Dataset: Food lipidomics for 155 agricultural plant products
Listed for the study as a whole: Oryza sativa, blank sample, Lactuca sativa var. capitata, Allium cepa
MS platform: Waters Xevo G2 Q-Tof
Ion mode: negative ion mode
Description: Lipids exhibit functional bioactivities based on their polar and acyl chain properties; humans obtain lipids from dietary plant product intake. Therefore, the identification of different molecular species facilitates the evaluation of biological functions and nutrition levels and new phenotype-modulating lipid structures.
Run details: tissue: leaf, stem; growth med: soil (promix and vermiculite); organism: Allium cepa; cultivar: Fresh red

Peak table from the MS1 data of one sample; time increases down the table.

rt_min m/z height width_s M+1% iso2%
1.07 160.8434 2.8e2 1 - -
1.08 100.9320 7.9e2 10 - -
1.08 132.8678 3.0e2 3 - -
1.08 259.8116 2.2e2 3 - -
1.08 206.9737 4.7e2 5 - -
1.08 708.4030 2.6e2 4 - -
1.09 770.4047 7.7e2 3 - -
1.09 222.8409 2.0e2 2 - -
1.09 743.3794 7.3e2 5 - -
1.09 261.8917 5.0e2 6 - -
1.09 182.9546 4.4e2 2 - -
1.09 297.8722 4.2e2 1 - -
1.09 707.4082 3.1e2 1 - -
1.10 223.8391 3.7e2 2 - -
1.10 322.7138 4.0e2 11 - -
1.10 174.9564 2.6e2 1 - -
1.10 303.9399 2.6e2 4 - -
1.10 299.0036 2.2e2 2 - -
1.10 197.8062 5.7e2 3 - -
1.10 144.8793 4.3e2 2 - -
1.10 299.8716 2.7e2 3 - -
1.11 252.9999 2.9e2 3 - -
1.11 160.8383 2.4e2 2 - -
1.12 322.7100 5.1e2 1 - -
1.12 341.0493 3.2e2 3 - -
1.12 262.8962 2.6e2 3 - -
1.12 298.9985 2.5e2 3 - -
1.12 505.2551 2.5e2 2 - -
1.12 309.1713 4.9e2 4 - -
1.12 144.8836 2.3e2 2 - -
1.13 255.8193 5.1e2 2 - -
1.13 158.9781 3.7e2 3 - -
1.13 134.8614 3.2e2 2 - -
1.13 199.8054 2.6e2 3 - -
1.13 210.9463 5.1e2 3 - -
1.13 132.8694 2.0e2 2 - -
1.14 755.4141 2.9e2 1 - -
1.14 137.0068 2.9e2 1 - -
1.15 178.9793 3.7e2 2 - -
1.15 142.8842 3.5e2 2 - -
1.15 318.7218 2.7e2 2 - -
1.15 182.8417 2.0e2 4 - -
1.15 261.8903 4.0e2 3 - -
1.15 123.0552 2.8e2 2 - -
1.15 187.8632 2.2e2 3 - -
1.16 320.7096 3.5e2 1 - -
1.16 136.0513 2.0e2 2 - -
1.16 194.0764 2.2e2 2 - -
1.17 255.8246 6.1e2 4 - -
1.17 134.8655 5.8e2 2 - -
1.17 322.7185 3.4e2 2 - -
1.18 160.8422 2.9e2 4 - -
1.18 178.9738 2.8e2 2 - -
1.18 146.9375 2.4e2 3 - -
1.18 305.9443 2.9e2 3 - -
1.18 263.8923 2.6e2 2 - -
1.18 206.9680 2.8e2 3 - -
1.18 137.0120 2.2e2 2 - -
1.19 721.3637 6.7e2 2 - -
1.20 721.3779 5.3e2 3 - -
1.20 162.8389 2.4e2 2 - -
1.20 178.9781 2.2e2 1 - -
1.21 263.8879 3.7e2 5 - -
1.22 132.8663 4.4e2 2 - -
1.22 324.7133 2.3e2 3 - -
1.22 257.8198 5.8e2 1 - -
1.22 178.9763 3.4e2 3 - -
1.22 322.7163 3.2e2 2 - -
1.23 164.8343 4.0e2 3 - -
1.23 675.3578 5.2e2 3 - -
1.23 174.9545 4.6e2 1 - -
1.23 261.8959 6.4e2 3 - -
1.23 220.8472 3.1e2 1 - -
1.24 162.8391 4.1e2 6 - -
1.24 125.8710 3.9e2 2 - -
1.24 137.0069 3.7e2 2 - -
1.24 353.1967 2.5e2 2 - -
1.24 256.9619 2.4e2 2 - -
1.24 305.9343 2.0e2 2 - -
1.24 341.0433 2.2e2 2 - -
1.25 676.3562 3.0e2 2 - -
1.25 197.8074 4.7e2 7 - -
1.25 199.8049 2.0e2 6 - -
1.26 675.3667 2.8e2 1 - -
1.27 137.0077 2.7e2 3 - -
1.28 144.8835 2.4e2 4 - -
1.28 311.1687 7.8e2 6 - -
1.28 160.8449 2.5e2 2 - -
1.28 295.0411 2.4e2 3 - -
1.28 223.8404 2.3e2 2 - -
1.29 595.2927 7.5e2 4 - -
1.29 187.8602 2.6e2 2 - -
1.29 257.8192 4.7e2 3 - -
1.29 286.7551 3.1e2 1 - -
1.30 142.8781 4.2e2 3 - -
1.30 134.8649 2.8e2 6 - -
1.31 322.7130 5.0e2 6 - -
1.31 312.1684 2.4e2 1 - -
1.31 158.9740 3.1e2 2 - -
1.31 474.2613 2.2e2 3 - -
